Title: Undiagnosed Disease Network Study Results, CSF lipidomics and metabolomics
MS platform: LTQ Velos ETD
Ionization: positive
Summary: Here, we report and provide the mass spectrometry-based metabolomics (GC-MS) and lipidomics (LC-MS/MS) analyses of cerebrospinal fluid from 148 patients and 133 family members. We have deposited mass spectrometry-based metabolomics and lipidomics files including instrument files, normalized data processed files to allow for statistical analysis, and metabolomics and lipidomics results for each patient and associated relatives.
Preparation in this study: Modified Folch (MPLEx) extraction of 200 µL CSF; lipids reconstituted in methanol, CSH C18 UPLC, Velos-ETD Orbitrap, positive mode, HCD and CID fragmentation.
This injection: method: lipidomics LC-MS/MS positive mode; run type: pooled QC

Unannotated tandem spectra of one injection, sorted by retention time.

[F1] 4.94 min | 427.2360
strong (>30%): 409.1248 333.9869 315.2828
medium (5-30%): 419.0018 410.2909 391.1016 381.2829 369.1913 367.1265 339.2028 334.6805 297.1773 269.1165 203.1275 185.1379
weak (<5%): 418.2045 385.1884 365.2372 348.9662 295.1344 251.0826 159.1655 123.0665

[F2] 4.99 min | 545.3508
strong (>30%): 488.1296 478.2910
medium (5-30%): 527.1716 495.5132 489.1526 487.3772 485.1687 482.4161
weak (<5%): 539.3923 528.2784 479.0817 445.3337 371.1955 305.3379

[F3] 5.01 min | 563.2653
strong (>30%): 507.1580
medium (5-30%): 554.2842 545.4230 544.5639 527.2502 518.4786 517.3440 513.0172 505.3694 504.2770 503.1434 470.9618 463.8607
weak (<5%): 554.9782 546.4002 519.2949 506.1700 497.1440 476.4729 475.0506 468.5594 461.2130 433.2044

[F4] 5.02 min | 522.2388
strong (>30%): 505.2378 449.1339 422.0540
medium (5-30%): 514.0449 504.5095 466.2431 429.2144 422.8147
weak (<5%): 516.1161 513.3429 503.5593 487.3259 481.1521 463.1201 413.7173

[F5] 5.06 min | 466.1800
strong (>30%): 184.0738 104.1071
medium (5-30%): 448.2835 393.0874
weak (<5%): 283.2275

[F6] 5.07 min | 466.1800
strong (>30%): 449.1695 448.3707
medium (5-30%): 184.0774 104.1170

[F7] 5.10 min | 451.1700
strong (>30%): 433.1550 395.1025 387.1944 377.0927 331.1314
medium (5-30%): 394.0903 369.1838 339.0403 321.0295 313.1211 262.9973 260.9931 231.0787 175.0159 165.0316
weak (<5%): 275.0692 261.9968 117.0102

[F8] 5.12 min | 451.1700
strong (>30%): 433.1048 395.0488 387.1514
medium (5-30%): 394.0926 393.1415
weak (<5%): 331.1129

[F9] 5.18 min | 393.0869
strong (>30%): 337.0376
medium (5-30%): 375.2263
weak (<5%): 374.4455 352.2033 333.2073

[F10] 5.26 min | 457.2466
strong (>30%): 439.2324 390.2172 156.1186
medium (5-30%): 440.1274 425.2424 400.0849 399.1876 397.2402 391.0254 157.1775
weak (<5%): 438.3607 415.2499 414.2715 413.0635 411.2414 401.3196 398.3557 384.4300 379.2715 369.3086 327.1172 325.1848 297.2829 269.2169 251.1400

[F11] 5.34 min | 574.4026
strong (>30%): 565.5774 507.5347
medium (5-30%): 564.7255 557.3105 556.4384
weak (<5%): 527.0933 508.3201 502.3219 492.2536

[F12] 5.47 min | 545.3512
strong (>30%): 536.6697 527.4689 478.5483 465.5536 459.2383 445.3682
medium (5-30%): 528.2035 524.0221 521.4327 520.5559 515.4376 513.5152 505.0641 501.3145 489.2644 487.4172 485.0677 476.9603 460.0496 457.3132 454.3404 447.1068 423.2811 403.2823 401.4350 387.2630 351.3472 344.9028 323.1629 318.2267 280.7270 260.2079 256.3167 241.0897 222.2800 169.1721

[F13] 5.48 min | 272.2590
strong (>30%): 272.2619
medium (5-30%): 254.3162 100.0802
weak (<5%): 255.1660 240.2228 104.1203 87.0678

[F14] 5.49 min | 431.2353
strong (>30%): 375.1730 319.1100
medium (5-30%): 263.0473

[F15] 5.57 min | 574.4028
strong (>30%): 557.3268 556.2758 524.7142 520.5446 481.8994 481.1294
medium (5-30%): 565.9901 559.4844 548.5042 539.2949 538.5146 517.8132 515.1403 507.5374 503.0484 502.3173 497.3637 488.5247 487.3576 474.1827 472.5108 444.6717 416.2427 415.3203 411.8256 395.7981 388.1542 381.4189 366.8723 352.2197 337.4139 335.7528 274.0127 221.1432
weak (<5%): 425.3036 379.2118

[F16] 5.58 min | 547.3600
strong (>30%): 538.1289 530.4117 529.3519 487.2231 446.6708
medium (5-30%): 538.9466 531.8058 528.5277 515.4600 512.3359 511.3635 503.2426 497.5735 491.1615 489.1828 488.2424 485.4262 474.9360 473.3062 459.3093 447.5288 432.2496 417.1111 330.9486
weak (<5%): 540.9631 498.8990 475.6939 465.2908 461.2567 387.1703 371.3437 339.6686 313.1368 283.1890 177.0473 175.1937

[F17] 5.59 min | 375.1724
strong (>30%): 375.1735 319.1103 263.0475

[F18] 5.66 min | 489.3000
strong (>30%): 377.1791 376.1770
medium (5-30%): 433.2435 375.1770 321.1156 320.1145 319.1090
weak (<5%): 432.2344 324.1238 293.0812

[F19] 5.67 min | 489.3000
strong (>30%): 433.1828 432.2846
medium (5-30%): 431.2348 377.1065 376.1494
weak (<5%): 433.8675

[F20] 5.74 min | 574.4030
strong (>30%): 557.3710 556.4357 524.7016 520.5289
medium (5-30%): 565.9146 559.3550 548.2449 502.8297 433.6838 410.9955 400.7282 395.9731 389.7067 381.2018 367.7325 366.8415 351.9445 251.8342
weak (<5%): 539.1039 477.7400 454.7089 444.3541 440.2128 425.4484 411.8338 309.2946 221.1014 177.1170

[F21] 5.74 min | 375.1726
strong (>30%): 375.1734 319.1103 263.0475

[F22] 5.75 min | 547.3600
strong (>30%): 538.8334 538.1823
medium (5-30%): 530.3381 529.2718 487.2233 475.3395
weak (<5%): 511.3313 488.3216

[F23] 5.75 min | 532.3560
strong (>30%): 487.2987 431.2355 375.1731
weak (<5%): 319.1090

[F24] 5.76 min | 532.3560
strong (>30%): 487.2224
medium (5-30%): 431.1951
weak (<5%): 515.2814 487.8747

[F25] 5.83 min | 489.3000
strong (>30%): 377.1787 376.1764
medium (5-30%): 433.2412 432.2380 375.1732 321.1166 320.1131
weak (<5%): 429.2607 319.1105

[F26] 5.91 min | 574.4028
strong (>30%): 556.4327 507.3595 481.9849 481.1693
medium (5-30%): 565.8445 564.8602 557.3444 555.5049 548.1428 539.2295 529.4711 524.7281 520.4948 512.8425 503.5334 502.4113 501.6018 497.3211 488.3316 487.2620 483.3883 467.4612 466.6942 466.0922 431.3553 420.3170 295.6826 291.2893 280.7260
weak (<5%): 532.3813 514.4225 469.0083 468.3638 459.0094 442.1968 349.8547

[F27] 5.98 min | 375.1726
strong (>30%): 375.1735 319.1103 263.0476

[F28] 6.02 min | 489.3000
strong (>30%): 472.3347 433.2173 432.2659
medium (5-30%): 471.2912 377.1709 376.1645
weak (<5%): 431.3027

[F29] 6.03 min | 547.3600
strong (>30%): 530.5341 529.4273 488.2730 487.2389 481.1674
medium (5-30%): 541.1652 539.1459 538.2448 533.2424 532.2969 528.6897 526.8726 505.5941 489.2295 482.0630 450.2016 431.4021 379.2949 335.2596 320.7339 291.2958 251.8437 133.0694
weak (<5%): 517.4155 515.4685 513.9453 506.4273 503.4716 502.7457 479.3163 403.3989 362.1300 333.2542 328.1944 263.2439

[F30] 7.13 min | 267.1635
strong (>30%): 249.2016 169.0736
medium (5-30%): 250.2091 231.1463 225.1774 221.2153 211.1040 209.1454 207.2176 205.2047 203.2313 197.1885 191.1497 185.0952 183.1914 181.2241 179.1255 177.1873 167.2156 165.1104 151.1415 137.1369 123.0773
weak (<5%): 239.2726 235.1151 231.8433 217.2306 195.2286 176.1592 173.1080 171.1786 163.1336 161.2096 155.1890 139.1109 97.1132

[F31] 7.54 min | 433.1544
strong (>30%): 377.0616 335.1561 326.6716 320.9953
medium (5-30%): 424.7295 415.3499 318.1510 279.0742 271.1570 244.9530 222.9818 215.1104
weak (<5%): 416.3087 159.0327

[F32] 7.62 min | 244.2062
strong (>30%): 227.2162 226.2151
medium (5-30%): 212.1856 202.2494 201.0940 186.1265 185.0752 169.1813 156.0105 123.0838 122.1284
weak (<5%): 209.1033 171.9312 151.1259 84.1156 83.0175

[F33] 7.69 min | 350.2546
strong (>30%): 171.1204
medium (5-30%): 350.2546 218.1577 143.0891 133.1047 115.0939
weak (<5%): 135.0840 117.0733

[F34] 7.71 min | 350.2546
strong (>30%): 218.1412 171.0893
medium (5-30%): 332.2830 144.0915
weak (<5%): 333.3268 143.0816 115.0737

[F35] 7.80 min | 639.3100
strong (>30%): 583.2501 527.1871
medium (5-30%): 639.3137 582.2476 526.1848 395.0920 394.0906
weak (<5%): 471.1252 393.0875 337.0245

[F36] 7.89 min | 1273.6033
strong (>30%): 581.2437 525.1826
medium (5-30%): 637.3067 393.0878
weak (<5%): 469.1100 337.0245

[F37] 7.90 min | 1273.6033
strong (>30%): 637.3287 581.2725
medium (5-30%): 525.2130
weak (<5%): 637.9464

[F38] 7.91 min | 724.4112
strong (>30%): 707.5988 706.6024 705.7207 638.4637 634.3876
medium (5-30%): 715.7632 708.3720 704.1785 700.9643 694.4526 692.5620 691.7683 689.6814 688.6033 667.7510 666.6750 664.1342 657.9500 649.7098 637.3989 633.2466 624.2479 622.3473 618.9937 608.2753 536.1316 519.4221 501.8378 488.2516 478.5025 354.1891 348.3355 328.1508 318.2964 283.2797 157.1647

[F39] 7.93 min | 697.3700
strong (>30%): 659.2897
medium (5-30%): 660.2947 637.3326 582.2249 581.2280 526.1699 525.1603 381.4155 324.1381 294.0812 262.8214 247.2282 225.0074

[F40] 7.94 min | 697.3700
strong (>30%): 637.2948
medium (5-30%): 689.0553 688.3381 660.2441 659.2267 638.2739 625.9018
